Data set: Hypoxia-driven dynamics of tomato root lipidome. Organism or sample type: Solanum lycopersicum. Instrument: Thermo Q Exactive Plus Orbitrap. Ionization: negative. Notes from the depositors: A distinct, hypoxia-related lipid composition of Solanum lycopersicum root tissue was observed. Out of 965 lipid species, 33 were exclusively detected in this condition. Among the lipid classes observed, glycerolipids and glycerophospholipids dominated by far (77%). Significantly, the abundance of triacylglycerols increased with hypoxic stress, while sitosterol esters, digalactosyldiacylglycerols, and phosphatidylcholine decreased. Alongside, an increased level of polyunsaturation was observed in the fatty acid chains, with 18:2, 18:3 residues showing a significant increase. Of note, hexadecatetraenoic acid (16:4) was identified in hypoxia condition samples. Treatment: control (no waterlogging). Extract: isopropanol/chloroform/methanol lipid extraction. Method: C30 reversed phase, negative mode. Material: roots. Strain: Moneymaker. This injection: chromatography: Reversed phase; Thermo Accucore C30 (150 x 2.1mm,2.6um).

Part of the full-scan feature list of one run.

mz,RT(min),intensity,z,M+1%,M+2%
238.9319,38.40,2.7e5,-,-,-
113.0234,38.40,2.5e5,-,-,-
114.9884,38.40,1.8e5,-,-,-
452.9228,38.40,1.4e5,-,-,-
264.9344,38.40,1.2e5,-,-,-
201.9401,38.40,1.1e5,-,-,-
127.0363,38.40,1.0e5,-,-,-
157.0107,38.40,7.3e4,-,-,-
142.9278,38.42,6.4e5,-,-,-
128.9582,38.42,4.5e5,-,-,-
261.9141,38.42,3.3e5,-,-,-
260.9162,38.42,3.2e5,-,-,-
328.9038,38.42,1.8e5,-,-,-
262.9117,38.42,1.4e5,-,-,-
176.9123,38.42,1.1e5,-,-,-
329.9014,38.42,1.1e5,-,-,-
397.8887,38.42,7.1e4,-,-,-
396.8907,38.42,6.8e4,-,-,-
118.9350,38.45,1.3e5,-,-,-
161.9175,38.45,1.3e5,-,-,-
115.9150,38.45,8.7e4,-,-,-
125.9275,38.45,8.3e4,-,-,-
343.9949,38.45,8.3e4,-,-,-
116.9229,38.45,7.0e4,-,-,-
186.8872,38.48,1.3e5,-,-,-
164.8944,38.48,8.5e4,-,-,-
160.9900,38.48,7.5e4,-,-,-
224.8798,38.50,5.2e5,-,-,-
221.8783,38.50,5.1e5,-,-,-
218.8773,38.50,5.0e5,-,-,-
117.9177,38.50,4.5e5,-,-,-
131.9143,38.50,3.6e5,-,-,-
190.8875,38.50,3.5e5,-,-,-
118.9254,38.50,3.3e5,-,-,-
312.8362,38.50,2.4e5,1,20,-
187.8879,38.50,2.3e5,-,-,-
188.8869,38.50,2.2e5,-,-,-
184.8889,38.50,2.0e5,-,-,-
160.8916,38.50,1.5e5,-,-,-
102.9305,38.50,1.4e5,-,-,-
189.8881,38.50,1.3e5,-,-,-
192.8896,38.50,1.3e5,-,-,-
159.8928,38.50,1.3e5,-,-,-
235.0846,38.50,1.1e5,-,-,-
116.9237,38.50,1.0e5,-,-,-
161.8929,38.50,9.9e4,-,-,-
158.8920,38.50,9.2e4,-,-,-
326.8883,38.50,7.0e4,-,-,-
328.8310,38.50,6.9e4,-,-,-
101.9323,38.53,4.1e5,-,-,-
336.8555,38.53,3.6e5,1,14,42
334.8546,38.53,2.9e5,-,-,-
333.8559,38.53,2.4e5,-,-,-
330.8569,38.53,2.4e5,-,-,-
335.8560,38.53,1.8e5,-,-,-
134.9205,38.53,1.6e5,-,-,-
332.8549,38.53,1.4e5,-,-,-
144.9173,38.53,1.2e5,-,-,-
115.9595,38.53,1.0e5,-,-,-
116.9676,38.53,7.6e4,-,-,-
274.8958,38.56,4.0e5,-,-,-
114.9327,38.58,6.1e5,-,-,-
115.8782,38.58,1.1e5,-,-,-
236.0825,38.58,9.6e4,1,16,-
259.9006,38.60,6.4e5,-,-,-
117.9177,38.60,5.2e5,-,-,-
256.9062,38.60,3.2e5,-,-,-
216.8532,38.60,3.1e5,-,-,-
201.8583,38.60,3.1e5,1,7,-
130.9277,38.60,2.9e5,-,-,-
228.9054,38.60,2.0e5,-,-,-
260.8989,38.60,1.8e5,-,-,-
242.9056,38.60,1.6e5,-,-,-
228.8534,38.60,1.4e5,-,-,-
115.9150,38.60,1.3e5,-,-,-
115.8794,38.60,1.2e5,-,-,-
148.9379,38.60,1.1e5,-,-,-
275.8956,38.60,1.0e5,-,-,-
144.8652,38.60,9.5e4,-,-,-
260.8436,38.60,8.8e4,-,-,-
202.8566,38.60,8.6e4,-,-,-
193.0376,38.60,7.5e4,-,-,-
134.8933,38.62,4.8e5,-,-,-
198.8637,38.62,1.4e5,-,-,-
351.9070,38.62,1.4e5,1,22,-
144.9281,38.62,1.1e5,-,-,-
217.8533,38.62,8.7e4,-,-,-
362.8755,38.62,8.3e4,1,32,-
106.9170,38.62,7.1e4,-,-,-
144.9162,38.65,1.1e5,-,-,-
115.9605,38.65,9.0e4,-,-,-
144.9799,38.65,6.8e4,-,-,-
114.9327,38.67,5.1e5,-,-,-
131.9143,38.67,3.0e5,-,-,-
147.9200,38.67,2.1e5,-,-,-
115.9152,38.67,1.2e5,-,-,-
358.8261,38.77,6.7e4,-,-,-
144.9163,38.80,1.2e5,-,-,-
160.9782,38.80,7.6e4,-,-,-
363.9435,38.81,1.2e5,-,-,-
115.9604,38.81,9.1e4,-,-,-
144.9798,38.81,8.0e4,-,-,-
115.8798,38.81,7.8e4,-,-,-
144.8671,38.81,7.2e4,-,-,-
335.9122,38.82,4.0e5,1,24,10
115.9154,38.85,1.1e5,-,-,-
117.9237,38.88,1.5e5,-,-,-
134.8934,38.89,5.2e5,-,-,-
131.9144,38.89,2.6e5,-,-,-
112.9801,38.89,8.8e4,-,-,-
144.9799,38.89,7.9e4,-,-,-
160.9781,38.89,7.5e4,-,-,-
245.8485,38.89,6.9e4,-,-,-
226.9781,38.89,6.8e4,-,-,-
128.9272,38.92,9.5e4,-,-,-
113.0231,38.92,9.1e4,-,-,-
144.9780,38.94,8.6e4,-,-,-
134.8934,38.99,6.1e5,-,-,-
117.9177,38.99,4.2e5,-,-,-
136.8904,38.99,1.8e5,-,-,-
117.9237,38.99,1.2e5,-,-,-
115.9154,38.99,1.1e5,-,-,-
115.9600,39.01,9.7e4,-,-,-
144.9790,39.01,8.6e4,-,-,-
113.0228,39.01,7.0e4,-,-,-
193.9307,39.02,7.9e4,-,-,-
115.8796,39.05,8.7e4,-,-,-
307.8808,39.05,7.6e4,-,-,-
115.9606,39.05,7.4e4,-,-,-
117.9349,39.06,6.4e5,-,-,-
134.8934,39.08,5.4e5,-,-,-
115.9153,39.08,1.1e5,-,-,-
144.9172,39.08,9.6e4,-,-,-
100.9245,39.09,3.2e5,-,-,-
130.9277,39.09,2.5e5,-,-,-
115.8786,39.09,9.0e4,-,-,-
144.8654,39.10,8.1e4,-,-,-
117.9177,39.15,4.0e5,-,-,-
142.9278,39.16,6.7e5,-,-,-
113.9248,39.16,6.6e5,-,-,-
117.9349,39.16,6.0e5,-,-,-
115.9150,39.16,9.9e4,-,-,-
193.9306,39.17,7.1e4,-,-,-
144.9782,39.20,8.3e4,-,-,-
100.9245,39.22,2.9e5,-,-,-
115.8798,39.22,7.4e4,-,-,-
144.8670,39.22,6.8e4,-,-,-
134.8934,39.24,5.2e5,-,-,-
117.9177,39.25,3.8e5,-,-,-
131.9144,39.25,2.6e5,-,-,-
148.9378,39.26,8.9e4,-,-,-
142.9278,39.28,6.7e5,-,-,-
100.9245,39.28,3.1e5,-,-,-
113.0230,39.28,1.1e5,-,-,-
146.9378,39.28,7.7e4,-,-,-
158.9898,39.28,6.8e4,-,-,-
115.9155,39.30,8.3e4,-,-,-
144.9169,39.35,1.0e5,-,-,-
113.9248,39.35,6.4e5,-,-,-
144.9168,39.35,1.1e5,-,-,-
112.9801,39.35,7.2e4,-,-,-
144.8654,39.36,8.6e4,-,-,-
115.8787,39.36,8.4e4,-,-,-
112.9449,39.36,7.0e4,-,-,-
134.8934,39.37,6.8e5,-,-,-
134.9205,39.37,1.4e5,-,-,-
117.9349,39.40,5.5e5,-,-,-
115.9603,39.41,8.3e4,-,-,-
144.9794,39.41,7.6e4,-,-,-
130.9277,39.42,2.3e5,-,-,-
115.9152,39.45,8.9e4,-,-,-
144.9172,39.47,8.8e4,-,-,-
131.9144,39.48,2.7e5,-,-,-
117.9177,39.50,4.0e5,-,-,-
100.9245,39.50,3.2e5,-,-,-
130.9277,39.50,2.2e5,-,-,-
148.9379,39.51,8.5e4,-,-,-
113.0230,39.51,8.4e4,-,-,-
117.9349,39.55,5.6e5,-,-,-
115.9155,39.55,1.0e5,-,-,-
144.9163,39.55,9.9e4,-,-,-
115.8791,39.55,9.6e4,-,-,-
144.8660,39.55,8.5e4,-,-,-
117.9177,39.57,3.7e5,-,-,-
144.8666,39.59,7.3e4,-,-,-
113.9248,39.61,6.2e5,-,-,-
100.9245,39.62,3.0e5,-,-,-
117.9177,39.65,3.7e5,-,-,-
115.9602,39.65,8.7e4,-,-,-
134.8933,39.66,4.7e5,-,-,-
115.9151,39.66,9.1e4,-,-,-
113.0230,39.66,8.5e4,-,-,-
100.9245,39.67,3.2e5,-,-,-
113.9250,39.69,5.7e5,-,-,-
118.9227,39.70,4.0e5,-,-,-
115.9593,39.70,8.0e4,-,-,-
144.9788,39.70,7.6e4,-,-,-
117.9349,39.73,5.3e5,-,-,-
134.8934,39.73,4.8e5,-,-,-
118.9230,39.74,4.0e5,-,-,-
